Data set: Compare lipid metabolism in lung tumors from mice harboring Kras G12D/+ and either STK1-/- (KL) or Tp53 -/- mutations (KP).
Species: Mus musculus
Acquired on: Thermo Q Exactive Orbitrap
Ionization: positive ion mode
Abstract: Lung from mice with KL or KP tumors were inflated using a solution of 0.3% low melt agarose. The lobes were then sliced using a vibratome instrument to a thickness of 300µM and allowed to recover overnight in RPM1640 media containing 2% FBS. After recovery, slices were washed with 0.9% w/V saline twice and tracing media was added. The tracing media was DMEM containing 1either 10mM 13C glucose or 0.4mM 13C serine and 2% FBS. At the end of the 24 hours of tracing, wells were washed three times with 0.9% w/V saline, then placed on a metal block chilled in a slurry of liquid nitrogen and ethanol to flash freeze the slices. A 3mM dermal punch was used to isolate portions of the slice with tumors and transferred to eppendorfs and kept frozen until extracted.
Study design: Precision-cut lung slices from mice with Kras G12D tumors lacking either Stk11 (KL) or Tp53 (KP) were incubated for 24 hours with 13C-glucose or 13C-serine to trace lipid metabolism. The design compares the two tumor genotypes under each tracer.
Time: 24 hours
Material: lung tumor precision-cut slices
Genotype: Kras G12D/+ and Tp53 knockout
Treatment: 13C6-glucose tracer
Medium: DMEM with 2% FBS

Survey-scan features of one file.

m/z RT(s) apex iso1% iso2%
715.558 671 2.5e7 - -
713.551 671 2.2e7 - -
717.565 671 2.0e7 - -
704.522 672 4.7e8 41 13
707.531 672 1.6e8 44 18
928.590 672 5.1e7 57 20
911.563 672 3.3e7 55 18
712.548 672 2.3e7 - -
710.541 672 2.2e7 - -
714.555 672 2.1e7 - -
711.545 672 2.1e7 - -
716.561 672 1.7e7 - -
718.568 672 1.1e7 - -
651.534 673 8.0e7 49 13
654.544 673 1.8e7 36 17
931.600 673 1.2e7 45 20
806.553 674 8.8e7 45 12
896.769 674 3.0e7 61 20
731.531 674 1.7e7 39 -
809.563 674 1.3e7 - -
883.600 674 9.0e6 48 17
627.534 675 2.9e8 44 13
904.590 675 1.3e8 53 17
728.521 675 1.2e8 44 -
887.564 675 1.1e8 52 18
603.534 675 1.1e8 46 12
630.544 675 6.9e7 40 13
689.558 675 5.8e7 42 9
894.754 675 4.5e7 65 -
606.544 675 3.7e7 36 -
907.600 675 3.2e7 45 19
863.563 675 3.1e7 49 18
880.590 675 3.0e7 46 18
890.573 675 2.8e7 43 18
901.804 675 2.3e7 29 -
762.527 675 1.9e7 - -
925.804 675 1.8e7 - -
866.573 675 1.0e7 44 20
822.744 676 2.3e7 - -
620.565 676 9.3e6 47 11
719.569 677 7.8e7 41 12
900.800 677 3.8e7 - -
924.800 677 3.0e7 - -
693.600 677 1.8e7 40 8
782.551 678 1.6e7 37 23
836.542 678 7.6e7 52 17
778.537 678 7.4e7 51 -
692.522 678 6.2e7 39 13
695.532 678 2.5e7 49 24
839.552 678 1.1e7 34 17
754.537 680 1.1e8 49 15
775.547 680 8.9e6 44 -
757.547 681 6.2e7 47 19
531.407 681 1.3e7 33 5
745.587 681 1.2e7 34 -
812.543 681 1.4e8 52 14
792.574 681 1.4e7 51 15
733.547 682 2.6e8 42 16
788.543 682 6.1e7 - -
741.574 682 2.4e7 55 85
737.560 682 2.4e7 69 99
653.550 682 1.1e7 42 15
730.538 683 6.2e8 45 13
789.546 683 2.7e7 - -
664.527 683 1.3e7 39 15
750.563 683 1.2e7 41 17
820.738 685 1.4e8 58 -
596.565 685 2.1e7 36 8
688.490 685 1.2e7 34 11
808.569 685 1.1e8 44 12
807.563 685 2.7e7 - -
804.553 687 9.0e7 48 -
629.550 687 5.7e7 41 13
906.606 687 2.2e7 51 22
889.579 687 2.0e7 51 20
632.560 687 1.1e7 38 20
780.553 688 1.0e8 48 -
718.537 688 7.0e7 45 12
783.563 688 6.2e7 47 13
723.569 688 5.4e7 45 9
721.547 688 1.8e7 39 -
762.506 688 9.6e6 53 12
756.553 689 2.2e8 46 14
759.563 689 1.6e8 43 10
878.568 689 1.0e7 56 13
1459.120 691 1.5e7 88 48
725.555 691 1.4e7 47 12
713.606 691 1.2e7 41 90
1462.130 691 1.2e7 78 37
711.599 691 1.0e7 51 -
703.575 691 2.0e9 44 11
1406.142 691 5.2e7 84 41
714.505 691 1.2e7 48 13
857.578 692 8.9e6 44 14
854.568 692 1.4e7 67 20
1409.105 693 4.6e7 79 43
733.627 694 3.2e7 35 55
830.568 694 2.1e7 52 19
833.578 694 1.2e7 - -
706.538 695 1.7e9 43 15
